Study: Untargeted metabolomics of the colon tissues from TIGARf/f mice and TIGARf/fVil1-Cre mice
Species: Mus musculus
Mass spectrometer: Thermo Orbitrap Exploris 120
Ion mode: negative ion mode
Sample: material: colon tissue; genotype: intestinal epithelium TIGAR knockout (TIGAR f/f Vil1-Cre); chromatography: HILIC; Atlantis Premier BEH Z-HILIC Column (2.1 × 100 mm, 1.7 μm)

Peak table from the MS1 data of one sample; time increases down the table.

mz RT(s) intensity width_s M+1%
151.0266 119 4.2e5 2 -
203.0231 119 4.7e5 20 -
168.9894 120 1.1e6 4 -
128.0354 120 6.1e5 9 -
130.0509 120 4.1e5 1 -
201.0255 121 3.1e6 21 -
217.0030 121 8.3e5 20 -
130.0510 121 5.9e5 3 7
85.0043 121 4.2e5 1 -
141.0170 121 2.0e6 2 -
157.0619 121 3.6e5 8 -
117.0558 122 7.7e5 2 -
74.0248 123 4.2e5 3 -
85.0043 123 3.5e5 3 -
103.0401 123 2.5e6 2 -
168.9894 123 1.0e6 7 -
249.0075 124 4.5e5 3 8
117.0558 125 8.9e5 3 -
142.9986 125 4.6e5 4 -
165.0557 126 3.9e5 5 -
88.0404 126 1.0e6 13 -
85.0043 126 5.5e5 2 -
111.0200 126 4.5e5 6 -
213.0517 126 3.9e5 5 10
117.0558 127 1.0e6 2 6
73.0295 127 7.0e5 2 -
190.0510 127 6.2e5 3 13
173.0091 127 4.3e5 4 -
74.0247 127 3.8e5 2 -
351.1320 127 7.9e5 6 17
72.0091 127 3.7e5 7 -
249.0493 128 1.1e6 8 -
150.0422 128 4.9e5 4 7
173.0091 128 3.8e5 1 -
246.0748 128 1.5e6 8 12
306.0834 128 3.9e5 8 -
147.0452 128 3.2e6 7 10
128.0353 128 5.6e5 1 -
85.0043 128 3.7e5 1 -
130.0874 129 3.2e6 1 -
146.9660 129 2.5e6 14 -
190.0510 129 6.1e5 5 -
142.9986 129 4.5e5 2 -
74.0248 129 4.0e5 5 -
131.0907 130 5.8e5 1 -
212.0904 131 1.2e6 2 -
168.9894 131 9.7e5 4 -
317.1483 131 4.5e5 4 -
115.0401 131 3.7e5 3 -
163.0612 131 5.4e5 1 -
73.0295 131 1.4e6 10 5
173.0091 131 4.9e5 3 -
122.9758 132 5.2e5 2 -
173.0091 133 6.4e5 2 -
111.0200 133 4.5e5 2 -
153.0306 133 1.0e6 3 -
244.9850 134 5.5e5 4 10
166.0179 134 4.1e5 1 -
224.0235 134 3.5e5 4 -
160.0074 134 1.7e6 3 5
153.0306 134 1.4e6 1 5
168.9894 134 9.5e5 10 -
122.9758 134 7.6e5 2 -
173.0091 134 6.7e5 1 -
111.0200 134 4.9e5 1 -
129.0194 134 4.9e5 2 -
99.0088 134 4.7e5 7 -
166.0179 134 1.7e6 2 5
142.9986 134 1.2e6 4 -
70.0298 134 1.2e6 1 5
85.0043 134 7.1e5 7 -
231.1350 134 4.1e5 2 -
351.1099 134 4.0e5 2 -
225.0074 134 4.0e5 2 -
116.0176 134 3.5e5 3 12
147.0452 135 8.1e5 4 -
83.0251 135 7.1e5 8 -
499.1837 135 4.7e5 1 19
267.0349 135 4.5e5 2 -
113.0245 135 3.9e5 4 -
103.0401 135 2.3e6 2 -
215.0649 135 1.6e6 4 9
343.1718 135 7.0e5 4 20
98.0248 135 4.9e5 8 -
296.1827 135 3.8e5 3 -
202.0788 135 1.2e6 5 18
111.0200 135 5.2e5 7 -
134.0472 135 4.6e5 15 -
242.1008 135 3.5e5 2 -
103.0401 136 1.7e6 2 -
299.1379 136 7.6e5 3 15
179.0561 136 5.2e5 7 -
223.0823 136 2.3e6 5 13
101.0244 136 9.0e5 3 7
112.0517 136 2.0e6 2 -
71.0139 136 1.9e6 3 -
88.0404 136 1.2e6 5 -
272.0990 136 1.1e6 7 10
145.0506 136 6.9e5 2 9
293.2082 137 1.1e6 3 16
222.1347 137 9.7e5 4 -
164.0646 137 4.4e5 4 -
119.0350 137 4.0e5 4 -
203.0866 137 6.8e5 5 -
275.0944 138 1.6e6 4 -
103.0401 138 1.5e6 3 -
127.0401 138 1.3e6 5 9
274.0979 138 3.9e5 4 -
73.0295 138 9.0e5 3 -
85.0295 138 7.1e5 7 6
145.0506 138 6.9e5 2 -
141.0170 138 2.1e6 2 -
189.0339 138 7.5e5 3 -
74.0247 138 5.1e5 7 -
189.0576 138 6.3e5 4 -
133.0506 138 6.2e5 2 -
377.1075 138 3.8e5 3 17
88.0404 139 1.1e6 5 -
366.2063 139 8.5e5 2 17
134.0082 139 6.2e5 1 -
296.0810 139 5.6e5 2 11
285.0891 139 9.2e5 2 13
189.0339 139 7.8e5 3 19
122.9758 139 3.6e5 2 -
141.0169 140 2.4e6 4 -
368.1314 140 1.6e6 2 13
217.0030 140 8.9e5 36 -
298.1078 140 7.3e5 2 9
155.0462 140 6.1e5 5 -
287.0142 140 2.5e6 2 8
190.0179 140 1.0e6 1 -
142.9986 140 2.2e6 2 6
442.1385 140 1.7e6 2 19
173.0091 140 1.4e6 2 8
83.0251 140 5.9e5 9 -
306.0290 140 4.6e5 2 11
353.1018 140 3.8e5 2 -
216.9901 140 2.4e6 4 5
112.0404 140 9.1e5 4 5
99.0088 140 5.6e5 2 -
190.0180 141 1.1e6 5 -
214.0155 141 7.9e5 6 8
122.9758 141 5.1e5 1 -
181.0506 141 4.9e5 5 -
179.0561 141 4.2e5 5 -
164.0717 142 8.6e5 1 -
173.0092 142 6.8e5 7 -
109.0408 142 4.4e5 6 -
146.9660 142 1.4e6 2 -
242.0783 143 2.2e6 6 10
147.0299 143 4.9e5 5 -
141.0169 143 2.0e6 2 -
131.0909 143 8.8e5 2 -
250.9956 143 7.8e5 5 -
274.9956 143 5.5e5 4 21
85.0043 143 5.0e5 10 -
178.0179 143 4.5e5 1 -
164.0717 144 7.0e5 2 -
142.9986 144 4.7e5 5 -
146.9660 145 2.1e6 11 -
111.0200 145 1.1e6 2 -
196.0285 145 9.7e5 2 -
127.9990 145 9.1e5 1 -
175.0248 145 8.8e5 2 -
168.9894 145 8.5e5 20 -
122.9758 145 5.6e5 6 -
129.0194 145 3.8e5 7 -
141.0169 146 1.9e6 2 -
179.0561 146 4.3e5 4 -
112.0517 146 1.9e6 16 -
175.0248 146 1.3e6 2 -
99.0088 146 3.9e5 4 -
111.0200 146 1.2e6 2 4
196.0285 146 1.0e6 2 -
87.0087 146 4.2e5 4 -
100.9880 147 1.3e6 2 4
217.0354 147 8.2e5 5 10
147.0299 147 5.2e5 6 -
310.1133 147 3.5e5 4 12
88.0404 147 1.2e6 3 -
164.0717 147 6.8e5 3 -
120.0125 147 3.8e5 3 -
242.0143 147 3.5e5 4 10
157.0367 147 2.5e6 4 5
131.0907 147 2.0e6 6 4
127.9990 147 2.0e6 4 -
218.0306 147 6.4e5 4 -
272.0990 147 4.9e5 7 15
114.0309 147 5.9e5 3 -
97.0043 147 5.8e5 4 -
283.1639 147 5.5e5 6 15
100.9880 148 1.1e6 2 -
288.0602 148 3.5e5 6 17
191.0197 148 1.8e6 1 -
74.0247 148 4.4e5 11 -
141.0170 148 1.9e6 2 -
87.0088 148 3.7e5 3 -
85.0295 148 1.2e6 1 -
285.0855 149 5.0e5 5 17
99.0088 150 1.2e6 2 -
